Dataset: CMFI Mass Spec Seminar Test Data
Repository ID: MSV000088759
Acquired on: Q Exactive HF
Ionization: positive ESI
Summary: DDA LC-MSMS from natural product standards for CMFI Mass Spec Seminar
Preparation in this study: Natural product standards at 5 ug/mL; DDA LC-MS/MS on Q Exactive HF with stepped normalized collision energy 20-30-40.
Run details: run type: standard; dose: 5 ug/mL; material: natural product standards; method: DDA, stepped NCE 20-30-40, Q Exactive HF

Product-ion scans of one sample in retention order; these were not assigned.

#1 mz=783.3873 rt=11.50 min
62.9822:3 219.1911:8 219.2162:6 299.1576:6 462.5641:3 479.2970:6 495.2700:25 513.2805:20 535.2629:19 697.3882:9 715.4000:100 737.3835:60

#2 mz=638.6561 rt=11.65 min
61.0765:5 74.0970:40 193.8325:6 281.2947:23 282.2791:100 299.3054:18 309.3273:27 310.3100:99 327.3376:20 355.4272:6 461.4144:7 565.5608:17

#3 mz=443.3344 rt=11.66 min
73.9153:4 104.9032:4 168.8566:3 185.0298:10 303.3183:4 307.2479:5 314.1227:3 443.3362:100

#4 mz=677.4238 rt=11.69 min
64.0191:5 64.9781:8 70.8776:5 74.0972:6 116.0266:6 196.1152:6 347.4171:6 445.2932:23 463.3026:29 485.3268:11 565.3856:7 583.3934:7 659.4121:90 677.4175:100

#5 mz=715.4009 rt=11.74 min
63.9158:6 64.9779:8 74.0967:10 132.9863:7 303.3093:7 303.3415:8 340.7009:7 715.3990:100

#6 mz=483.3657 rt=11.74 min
89.0599:5 303.3013:5 303.3389:14 437.3582:15 483.3653:100

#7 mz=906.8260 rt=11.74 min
74.0970:4 90.9772:47 158.9642:50 226.9264:4 226.9516:100 246.8792:4 294.9357:5 362.9264:23 430.9159:5

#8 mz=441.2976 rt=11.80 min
56.0219:5 90.9772:5 129.9879:12 292.0626:4 303.3145:5 303.3456:7 315.1560:12 441.2978:100

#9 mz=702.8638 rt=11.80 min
90.9771:60 158.9642:54 219.7521:4 226.9515:100 362.9243:4

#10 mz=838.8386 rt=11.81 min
90.9771:52 158.9642:53 226.9514:100 303.3386:3 362.9258:18 430.9112:5

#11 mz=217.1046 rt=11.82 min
62.9822:12 80.9484:49 83.9592:4 88.0796:4 90.9773:17 94.9472:3 128.9987:4 217.1044:100

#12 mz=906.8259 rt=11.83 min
90.9771:42 158.9641:50 226.9515:100 294.9391:6 303.3298:10 362.9260:20 430.9128:7

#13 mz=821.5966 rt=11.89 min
98.0842:7 303.3208:12 361.9470:7 799.9444:8 821.5949:100

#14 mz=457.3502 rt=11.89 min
52.9545:4 74.0969:7 184.8890:10 268.0371:5 280.9553:5 434.0396:5 457.3526:100

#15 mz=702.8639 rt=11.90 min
90.9772:70 158.9642:62 226.9516:100 362.9247:5

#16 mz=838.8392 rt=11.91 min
90.9771:47 158.9641:50 226.9515:100 294.9388:5 362.9266:17 430.9099:4

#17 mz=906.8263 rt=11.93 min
90.9771:45 158.9641:46 226.9515:100 294.9384:6 303.3372:4 362.9258:24 430.9128:11

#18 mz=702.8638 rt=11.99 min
74.0970:4 90.9772:79 158.9642:64 226.9515:100 303.3219:3 362.9261:5

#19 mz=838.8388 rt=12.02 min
90.9771:44 158.9641:47 226.9515:100 294.9384:6 362.9266:18 430.9139:5

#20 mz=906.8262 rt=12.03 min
90.9771:44 158.9642:52 226.9515:100 294.9383:6 303.3276:4 362.9266:20 430.9148:8

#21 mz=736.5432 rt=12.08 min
57.0706:12 74.0970:100 90.9775:3 383.1396:4 439.2016:5 495.2675:10 551.3307:6 607.3929:3

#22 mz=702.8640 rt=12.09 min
74.0971:4 90.9771:72 158.9641:66 226.9515:100 362.9250:5

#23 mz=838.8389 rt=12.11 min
90.9771:47 158.9642:50 226.9515:100 294.9398:6 362.9268:18 430.9112:5

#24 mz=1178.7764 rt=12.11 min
90.9771:23 158.9643:35 226.9516:100 294.9401:5 303.3130:4 362.9261:29 430.9140:30 498.9012:5

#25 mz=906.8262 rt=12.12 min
90.9771:42 158.9642:51 226.9515:100 294.9395:5 303.3222:3 362.9260:20 430.9144:9

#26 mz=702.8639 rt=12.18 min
90.9771:78 158.9641:61 226.9514:100 294.9387:3 362.9253:6

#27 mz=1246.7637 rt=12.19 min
90.9771:18 158.9642:29 226.9259:5 226.9514:100 294.9389:6 362.9259:34 362.9733:4 430.9145:35 498.9039:12 566.8843:6

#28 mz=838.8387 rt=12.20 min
90.9771:47 158.9642:50 226.9515:100 294.9383:5 362.9258:17 430.9137:6

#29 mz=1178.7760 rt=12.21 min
90.9772:24 158.9642:38 226.9515:100 294.9396:6 362.9262:33 430.9140:32 498.9031:8 566.8884:4

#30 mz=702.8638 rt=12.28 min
90.9771:64 158.9641:60 226.9516:100 362.9268:5

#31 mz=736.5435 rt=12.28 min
51.9856:4 57.0706:11 74.0970:100 76.0639:4 90.9771:10 119.0541:5 158.9642:6 195.9299:4 226.9514:9 328.2831:5 439.2053:7 495.2670:12 512.2949:6 607.3851:7

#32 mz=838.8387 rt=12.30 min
90.9771:47 158.9641:49 226.9514:100 294.9391:6 362.9262:20 430.9165:6

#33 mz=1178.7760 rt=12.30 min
90.9772:20 158.9642:37 226.9515:100 294.9380:6 303.3272:5 362.9258:30 430.9135:29 498.9004:7 566.8845:3

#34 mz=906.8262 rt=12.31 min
90.9771:43 158.9642:47 226.9514:100 294.9394:5 362.9261:21 430.9143:8

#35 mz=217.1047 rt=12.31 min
62.9822:10 80.0759:3 80.9484:46 90.9769:15 151.8427:3 172.0580:4 217.1046:100

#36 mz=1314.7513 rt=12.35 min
90.9773:18 158.9644:29 226.9517:100 294.9399:7 303.3307:5 362.9272:25 430.9140:33 498.8981:12 566.8878:8 634.8728:4

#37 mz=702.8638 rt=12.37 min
90.9771:73 158.9641:65 226.9515:100 362.9264:5

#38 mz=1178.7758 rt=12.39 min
90.9771:22 158.9641:32 226.9515:100 294.9395:6 362.9264:30 430.9138:29 498.9026:6 566.8889:3

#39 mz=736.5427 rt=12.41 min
57.0706:16 59.9146:6 74.0970:100 79.9667:5 83.9974:5 90.9769:17 158.9646:9 226.9523:11 270.7864:5 344.7453:6 439.2002:8 477.5520:6 495.2679:8

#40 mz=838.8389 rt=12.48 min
90.9771:49 158.9641:52 226.9515:100 294.9387:5 362.9261:19 430.9154:6
